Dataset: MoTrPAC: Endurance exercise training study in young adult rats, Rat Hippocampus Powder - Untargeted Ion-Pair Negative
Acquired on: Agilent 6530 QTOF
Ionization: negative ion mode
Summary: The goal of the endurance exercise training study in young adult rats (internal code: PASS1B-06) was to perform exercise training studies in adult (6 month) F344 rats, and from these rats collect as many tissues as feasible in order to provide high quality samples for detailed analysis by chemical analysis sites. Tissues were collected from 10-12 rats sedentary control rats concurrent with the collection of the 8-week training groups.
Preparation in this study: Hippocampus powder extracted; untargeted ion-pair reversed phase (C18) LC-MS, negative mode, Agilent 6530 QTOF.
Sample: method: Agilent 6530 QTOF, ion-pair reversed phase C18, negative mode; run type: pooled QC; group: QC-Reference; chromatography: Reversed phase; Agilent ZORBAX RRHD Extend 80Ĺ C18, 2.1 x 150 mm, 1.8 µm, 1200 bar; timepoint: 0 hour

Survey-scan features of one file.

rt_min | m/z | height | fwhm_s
0.30 | 59.015 | 3.1e3 | 9
1.01 | 791.005 | 9.4e3 | 4
1.01 | 808.979 | 4.6e3 | 4
1.01 | 1038.998 | 4.5e3 | 4
1.01 | 1136.973 | 4.4e3 | 4
1.01 | 726.981 | 4.4e3 | 4
1.01 | 890.978 | 4.1e3 | 4
1.01 | 972.979 | 4.1e3 | 6
1.01 | 1094.964 | 3.9e3 | 6
1.01 | 874.996 | 3.8e3 | 3
1.01 | 742.953 | 3.5e3 | 6
1.01 | 1070.959 | 3.5e3 | 6
1.01 | 848.966 | 3.5e3 | 12
1.01 | 956.996 | 3.3e3 | 4
1.01 | 1046.986 | 3.0e3 | 6
1.01 | 1072.993 | 2.7e3 | 5
1.03 | 854.985 | 1.7e4 | 4
1.03 | 772.984 | 1.7e4 | 5
1.03 | 936.987 | 1.5e4 | 4
1.03 | 1116.967 | 9.6e3 | 4
1.03 | 1034.962 | 8.3e3 | 4
1.03 | 952.961 | 8.1e3 | 4
1.03 | 870.959 | 7.8e3 | 4
1.03 | 788.957 | 6.6e3 | 6
1.03 | 873.008 | 6.5e3 | 6
1.03 | 888.980 | 6.1e3 | 4
1.03 | 1045.020 | 5.7e3 | 4
1.03 | 806.980 | 5.4e3 | 4
1.03 | 970.982 | 5.2e3 | 4
1.03 | 1054.975 | 3.6e3 | 4
1.03 | 986.958 | 2.8e3 | 4
1.05 | 730.997 | 1.7e5 | 3
1.05 | 633.022 | 1.5e5 | 5
1.05 | 813.006 | 1.4e5 | 11
1.05 | 484.993 | 4.6e4 | 3
1.05 | 649.999 | 2.7e4 | 3
1.05 | 978.003 | 2.6e4 | 3
1.05 | 732.998 | 2.0e4 | 4
1.05 | 814.998 | 1.9e4 | 4
1.05 | 1158.976 | 1.1e4 | 4
1.05 | 1189.983 | 6.5e3 | 4
1.05 | 1077.977 | 4.1e3 | 3
1.06 | 831.976 | 4.1e3 | 4
1.10 | 746.982 | 1.0e5 | 7
1.10 | 828.984 | 9.9e4 | 7
1.10 | 1074.991 | 7.0e4 | 6
1.10 | 1156.994 | 5.4e4 | 6
1.10 | 1141.019 | 4.9e4 | 7
1.10 | 926.960 | 4.7e4 | 6
1.10 | 1008.963 | 4.6e4 | 6
1.10 | 1090.965 | 4.3e4 | 6
1.10 | 844.954 | 4.2e4 | 10
1.10 | 1172.967 | 3.5e4 | 6
1.10 | 762.955 | 3.4e4 | 6
1.10 | 814.014 | 3.2e4 | 7
1.10 | 1024.936 | 1.7e4 | 5
1.10 | 1106.939 | 1.7e4 | 5
1.10 | 1188.942 | 1.6e4 | 5
1.10 | 942.934 | 1.5e4 | 5
1.10 | 860.931 | 1.3e4 | 6
1.10 | 569.003 | 1.2e4 | 7
1.10 | 598.950 | 1.2e4 | 7
1.10 | 778.930 | 8.1e3 | 5
1.10 | 1164.979 | 7.1e3 | 10
1.10 | 1123.976 | 6.3e3 | 9
1.10 | 985.003 | 6.2e3 | 5
1.10 | 1018.017 | 5.9e3 | 6
1.10 | 1082.980 | 5.7e3 | 6
1.10 | 1149.509 | 5.4e3 | 6
1.10 | 1182.019 | 5.3e3 | 6
1.10 | 1131.969 | 5.1e3 | 4
1.10 | 1041.975 | 5.1e3 | 7
1.10 | 1116.489 | 5.0e3 | 10
1.10 | 1075.495 | 4.7e3 | 6
1.10 | 1040.909 | 4.5e3 | 7
1.10 | 1034.493 | 4.5e3 | 4
1.10 | 1165.483 | 4.4e3 | 6
1.10 | 1000.978 | 4.3e3 | 5
1.10 | 1026.506 | 4.3e3 | 6
1.10 | 1141.518 | 4.2e3 | 6
1.10 | 958.911 | 3.5e3 | 4
1.10 | 985.503 | 3.4e3 | 7
1.10 | 969.027 | 3.4e3 | 8
1.10 | 1051.028 | 3.3e3 | 5
1.10 | 959.973 | 3.1e3 | 5
1.10 | 1049.967 | 3.1e3 | 4
1.10 | 1180.959 | 3.0e3 | 11
1.10 | 653.085 | 2.9e3 | 5
1.10 | 1042.481 | 2.9e3 | 4
1.10 | 1139.953 | 2.8e3 | 5
1.11 | 731.008 | 1.7e5 | 7
1.11 | 910.987 | 9.8e4 | 6
1.11 | 977.015 | 9.2e4 | 7
1.11 | 992.989 | 8.9e4 | 6
1.11 | 664.979 | 7.5e4 | 7
1.11 | 1059.017 | 6.8e4 | 7
1.11 | 387.024 | 6.2e4 | 7
1.11 | 582.976 | 4.5e4 | 7
1.11 | 305.021 | 3.7e4 | 7
1.11 | 141.016 | 3.5e4 | 13
1.11 | 680.953 | 2.4e4 | 6
1.11 | 402.998 | 2.2e4 | 7
1.11 | 500.973 | 1.5e4 | 7
1.11 | 1067.000 | 8.5e3 | 10
1.11 | 1115.994 | 8.5e3 | 6
1.11 | 320.995 | 8.5e3 | 7
1.11 | 1149.006 | 8.3e3 | 6
1.11 | 1026.002 | 8.3e3 | 5
1.11 | 1033.991 | 7.7e3 | 5
1.11 | 1197.996 | 7.4e3 | 6
1.11 | 1100.018 | 6.0e3 | 6
1.11 | 1157.496 | 5.7e3 | 6
1.11 | 1067.507 | 5.2e3 | 6
1.11 | 1190.510 | 5.1e3 | 6
1.11 | 1108.998 | 5.1e3 | 4
1.11 | 1122.911 | 5.0e3 | 8
1.11 | 734.011 | 4.3e3 | 6
1.11 | 696.927 | 4.1e3 | 6
1.11 | 1059.519 | 3.8e3 | 6
1.11 | 951.987 | 3.8e3 | 4
1.11 | 1100.520 | 3.8e3 | 6
1.11 | 780.928 | 3.7e3 | 5
1.11 | 1173.468 | 3.5e3 | 7
1.11 | 502.974 | 3.2e3 | 6
1.11 | 936.015 | 3.1e3 | 5
1.11 | 944.501 | 2.9e3 | 5
1.11 | 876.907 | 2.9e3 | 8
1.13 | 649.005 | 1.4e5 | 7
1.13 | 895.012 | 1.1e5 | 7
1.13 | 223.019 | 1.2e4 | 8
1.13 | 59.014 | 5.5e3 | 13
1.13 | 817.091 | 3.3e3 | 6
1.13 | 833.063 | 3.2e3 | 6
1.13 | 719.114 | 3.1e3 | 5
1.13 | 927.092 | 2.8e3 | 7
1.15 | 715.034 | 1.5e5 | 7
1.15 | 633.031 | 1.3e5 | 7
1.15 | 551.029 | 1.2e5 | 7
1.15 | 567.003 | 1.1e5 | 7
1.15 | 797.036 | 1.0e5 | 7
1.15 | 879.038 | 7.6e4 | 7
1.15 | 469.026 | 7.2e4 | 7
1.15 | 961.041 | 5.4e4 | 7
1.15 | 485.000 | 4.5e4 | 7
1.15 | 1043.043 | 3.5e4 | 7
1.15 | 1125.044 | 2.2e4 | 7
1.16 | 1062.015 | 4.0e3 | 13
1.16 | 783.018 | 3.8e3 | 4
1.16 | 1054.988 | 3.5e3 | 7
1.16 | 1185.984 | 2.8e3 | 5
1.16 | 142.019 | 2.7e3 | 12
1.18 | 936.999 | 2.1e4 | 3
1.18 | 854.996 | 2.0e4 | 4
1.18 | 1019.002 | 1.8e4 | 4
1.18 | 1101.005 | 1.6e4 | 5
1.18 | 675.017 | 1.6e4 | 4
1.18 | 870.970 | 1.6e4 | 4
1.18 | 952.973 | 1.5e4 | 3
1.18 | 1116.981 | 1.5e4 | 4
1.18 | 839.023 | 1.5e4 | 4
1.18 | 1034.977 | 1.4e4 | 5
1.18 | 921.026 | 1.3e4 | 4
1.18 | 1183.007 | 1.3e4 | 5
1.18 | 593.016 | 1.3e4 | 4
1.18 | 608.989 | 1.2e4 | 4
1.18 | 1003.028 | 1.1e4 | 4
1.18 | 1132.954 | 9.6e3 | 5
1.18 | 1085.026 | 8.4e3 | 5
1.18 | 706.965 | 8.4e3 | 4
1.18 | 968.946 | 7.9e3 | 3
1.18 | 1050.950 | 7.4e3 | 4
1.18 | 526.987 | 6.8e3 | 4
1.18 | 886.943 | 6.3e3 | 3
1.18 | 634.991 | 5.0e3 | 3
1.18 | 701.016 | 4.6e3 | 4
1.18 | 1144.983 | 4.3e3 | 3
1.18 | 619.015 | 4.2e3 | 4
1.18 | 1136.989 | 4.2e3 | 5
1.18 | 773.998 | 4.2e3 | 4
1.18 | 743.064 | 4.0e3 | 4
1.18 | 865.020 | 3.7e3 | 4
1.18 | 724.988 | 3.7e3 | 8
1.18 | 806.991 | 3.6e3 | 8
1.18 | 677.034 | 3.6e3 | 4
1.18 | 1070.972 | 3.4e3 | 4
1.18 | 537.011 | 3.3e3 | 6
1.18 | 907.068 | 3.1e3 | 5
1.18 | 1029.020 | 3.1e3 | 4
1.18 | 1012.971 | 3.1e3 | 8
1.18 | 552.987 | 3.0e3 | 4
1.18 | 661.062 | 2.7e3 | 4
1.18 | 808.989 | 2.7e3 | 4
1.18 | 1112.989 | 2.6e3 | 6
1.20 | 347.009 | 3.5e3 | 4
1.23 | 145.062 | 3.5e3 | 7
1.25 | 410.127 | 2.8e3 | 4
1.25 | 528.107 | 2.7e3 | 6
1.26 | 381.110 | 2.3e4 | 5
1.26 | 631.139 | 1.7e4 | 5
1.26 | 756.153 | 1.4e4 | 5
